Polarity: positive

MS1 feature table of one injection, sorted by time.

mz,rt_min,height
230.113,5.27,2.4e5
164.143,5.27,9.7e4
753.337,5.27,8.7e4
208.154,5.27,6.4e4
167.045,5.27,6.1e4
386.073,5.27,4.6e4
608.228,5.29,6.3e4
296.097,5.29,6.2e4
455.132,5.29,5.4e4
508.116,5.29,5.3e4
128.071,5.29,4.7e4
168.123,5.34,7.6e4
420.093,5.34,6.2e4
164.067,5.34,4.6e4
569.210,5.37,7.8e4
228.047,5.37,6.5e4
171.029,5.37,6.1e4
137.035,5.37,6.1e4
460.073,5.37,5.7e4
344.116,5.37,5.7e4
618.166,5.37,5.4e4
286.139,5.39,1.5e5
160.060,5.39,6.9e4
147.055,5.39,6.8e4
204.050,5.39,6.5e4
313.175,5.39,5.8e4
206.102,5.39,4.8e4
132.066,5.42,8.2e4
74.060,5.42,4.9e4
601.213,5.44,1.2e5
130.086,5.44,7.7e4
114.055,5.44,5.4e4
288.082,5.49,6.3e4
125.090,5.52,7.2e4
376.087,5.52,6.7e4
739.323,5.52,6.2e4
734.307,5.54,7.2e4
75.055,5.54,7.0e4
275.123,5.54,6.8e4
236.064,5.57,8.9e4
207.061,5.57,6.9e4
454.172,5.57,6.3e4
127.073,5.57,6.3e4
130.159,5.59,4.5e5
570.183,5.59,3.8e5
624.190,5.59,1.4e5
320.108,5.59,9.4e4
722.309,5.59,6.4e4
732.308,5.59,5.4e4
563.221,5.62,3.5e5
740.321,5.62,2.5e5
130.061,5.62,2.4e5
733.303,5.62,2.3e5
555.207,5.62,2.2e5
503.200,5.62,1.9e5
139.113,5.62,1.3e5
687.296,5.62,1.3e5
694.315,5.62,1.2e5
562.224,5.62,1.1e5
495.186,5.62,9.7e4
202.090,5.62,6.9e4
631.208,5.62,6.7e4
264.107,5.64,4.1e5
496.183,5.64,3.3e5
338.155,5.64,8.0e4
338.134,5.64,8.0e4
189.051,5.64,8.0e4
310.163,5.64,5.8e4
528.173,5.64,5.3e4
245.065,5.67,3.7e5
427.166,5.67,2.9e5
532.199,5.67,8.2e4
468.134,5.67,7.7e4
153.066,5.67,6.4e4
193.090,5.67,5.7e4
394.170,5.69,2.3e5
261.155,5.69,2.1e5
173.128,5.69,1.7e5
180.146,5.69,1.4e5
138.122,5.69,1.2e5
401.187,5.69,1.2e5
482.167,5.69,9.9e4
735.281,5.69,7.0e4
334.124,5.69,6.7e4
451.136,5.69,6.1e4
217.107,5.69,6.1e4
305.134,5.69,5.6e4
447.091,5.72,2.6e5
348.161,5.72,1.7e5
290.095,5.72,1.4e5
213.123,5.72,1.3e5
259.092,5.72,1.3e5
268.172,5.72,1.1e5
145.050,5.72,8.9e4
554.151,5.72,7.0e4
354.066,5.72,6.4e4
93.021,5.72,6.0e4
377.250,5.72,5.7e4
340.104,5.72,5.4e4
204.087,5.74,3.1e5
216.086,5.74,1.9e5
370.233,5.74,1.4e5
240.071,5.74,9.1e4
483.163,5.74,8.9e4
208.064,5.74,8.6e4
354.139,5.74,7.5e4
728.283,5.74,7.4e4
446.094,5.74,6.9e4
261.108,5.74,5.1e4
114.055,5.74,5.1e4
139.125,5.76,1.4e5
91.107,5.76,1.4e5
440.083,5.76,1.2e5
339.139,5.76,9.2e4
206.085,5.76,8.7e4
350.088,5.76,7.3e4
227.139,5.76,6.0e4
347.144,5.76,5.9e4
132.107,5.79,1.8e5
133.099,5.79,1.3e5
139.124,5.79,1.1e5
312.170,5.79,9.6e4
141.123,5.79,9.3e4
180.095,5.79,7.5e4
139.162,5.79,6.8e4
154.097,5.79,5.9e4
167.045,5.79,5.6e4
227.102,5.79,5.5e4
544.168,5.81,2.8e5
368.099,5.81,1.9e5
721.267,5.81,1.6e5
290.268,5.81,1.3e5
276.118,5.81,1.3e5
215.139,5.81,6.0e4
152.071,5.81,5.8e4
219.097,5.84,3.3e5
210.061,5.84,1.2e5
377.130,5.84,6.7e4
378.113,5.84,5.4e4
195.038,5.86,3.8e5
324.092,5.86,1.3e5
280.102,5.86,1.0e5
217.118,5.86,7.1e4
537.166,5.86,5.6e4
224.076,5.89,5.2e5
306.098,5.89,1.1e5
444.119,5.89,8.3e4
116.143,5.89,8.0e4
185.165,5.89,7.4e4
149.064,5.89,7.0e4
543.171,5.89,6.9e4
162.009,5.89,4.9e4
192.050,5.91,5.2e5
377.145,5.91,2.4e5
303.129,5.91,1.1e5
120.070,5.91,1.0e5
276.071,5.91,8.9e4
237.196,5.91,8.4e4
604.188,5.91,7.2e4
245.095,5.91,6.7e4
85.028,5.91,5.3e4
572.162,5.94,4.7e5
590.173,5.94,4.4e5
322.106,5.94,4.1e5
90.055,5.94,2.5e5
221.092,5.94,1.8e5
262.092,5.94,1.5e5
294.081,5.94,1.5e5
298.113,5.94,1.1e5
626.176,5.94,1.1e5
166.071,5.94,1.1e5
559.150,5.94,1.1e5
352.134,5.94,8.0e4
137.035,5.94,6.3e4
198.104,5.94,6.2e4
203.091,5.96,2.1e5
146.060,5.96,1.6e5
132.081,5.96,7.0e4
185.130,5.96,6.6e4
218.113,5.96,6.5e4
675.202,5.96,5.9e4
602.155,5.96,5.5e4
512.105,5.96,5.1e4
497.143,5.96,5.0e4
72.044,5.99,3.3e5
159.092,5.99,1.1e5
182.190,5.99,1.1e5
215.130,5.99,9.5e4
144.081,5.99,8.7e4
598.139,5.99,8.4e4
118.065,5.99,7.7e4
138.091,5.99,7.4e4
139.087,5.99,6.3e4
203.112,6.01,3.2e5
137.045,6.01,2.5e5
540.136,6.01,1.9e5
203.180,6.01,1.4e5
158.076,6.01,1.2e5
615.183,6.01,8.9e4
204.100,6.04,4.9e5
